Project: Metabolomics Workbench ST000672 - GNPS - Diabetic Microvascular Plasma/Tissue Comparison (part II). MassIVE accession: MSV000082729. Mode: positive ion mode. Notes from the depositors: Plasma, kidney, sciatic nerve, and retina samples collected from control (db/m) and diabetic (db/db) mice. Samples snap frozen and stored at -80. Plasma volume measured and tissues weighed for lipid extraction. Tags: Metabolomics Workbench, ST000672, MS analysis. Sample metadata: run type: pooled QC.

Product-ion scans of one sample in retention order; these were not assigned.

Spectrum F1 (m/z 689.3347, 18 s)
(133.080 100)
(177.104 80)
(89.057 56)
(221.128 45)
(687.502 19)
(687.401 18)
(124.075 18)
(265.154 18)
(687.802 17)
(687.601 16)

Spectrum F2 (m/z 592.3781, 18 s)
(133.080 100)
(89.057 49)
(177.104 48)
(221.130 46)
(217.099 25)
(73.025 22)
(477.214 21)
(199.117 19)
(589.082 18)
(173.069 16)

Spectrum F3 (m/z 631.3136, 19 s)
(631.312 100)
(217.107 59)
(433.208 41)
(155.070 40)
(173.080 34)
(389.181 29)
(477.236 16)
(345.158 15)
(316.154 13)
(327.149 11)

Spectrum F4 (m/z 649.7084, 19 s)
(177.111 100)
(649.707 76)
(133.087 74)
(89.062 47)
(221.137 39)
(217.110 34)
(146.093 29)
(173.079 27)
(155.068 25)
(647.805 24)

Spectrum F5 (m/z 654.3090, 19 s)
(654.313 100)
(389.185 26)
(217.107 25)
(155.069 21)
(433.206 21)
(173.081 20)
(133.088 16)
(652.311 14)
(177.111 13)
(619.269 13)

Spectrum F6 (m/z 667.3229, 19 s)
(667.321 100)
(217.106 83)
(389.180 62)
(177.112 57)
(133.085 56)
(221.135 48)
(433.211 47)
(649.331 40)
(155.070 39)
(650.293 34)

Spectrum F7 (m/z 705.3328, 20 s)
(433.204 100)
(155.070 93)
(217.108 84)
(173.082 67)
(705.324 66)
(649.315 55)
(389.182 50)
(133.087 42)
(670.265 42)
(694.334 40)

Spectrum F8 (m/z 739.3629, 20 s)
(739.359 100)
(217.107 41)
(433.206 39)
(155.069 26)
(173.080 25)
(389.182 20)
(649.303 20)
(693.340 18)
(477.235 13)
(605.278 11)

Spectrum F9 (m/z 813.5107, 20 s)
(778.355 100)
(433.209 52)
(813.509 39)
(650.301 39)
(155.070 31)
(217.105 30)
(434.209 28)
(389.180 23)
(796.361 22)
(649.301 22)

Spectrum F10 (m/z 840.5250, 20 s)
(840.517 100)
(433.201 78)
(217.107 69)
(389.175 38)
(649.309 36)
(823.433 34)
(155.070 34)
(649.291 32)
(173.082 31)
(764.332 28)

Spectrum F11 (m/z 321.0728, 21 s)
(277.070 100)
(243.083 43)
(230.079 24)
(136.015 17)
(202.058 13)
(231.084 9)
(162.029 9)
(262.975 8)
(175.037 8)
(174.027 7)

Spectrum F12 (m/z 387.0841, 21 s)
(387.085 100)
(139.021 14)
(193.101 5)
(178.077 5)
(167.016 5)
(350.053 3)
(103.054 3)
(246.952 2)
(155.018 2)
(244.953 2)
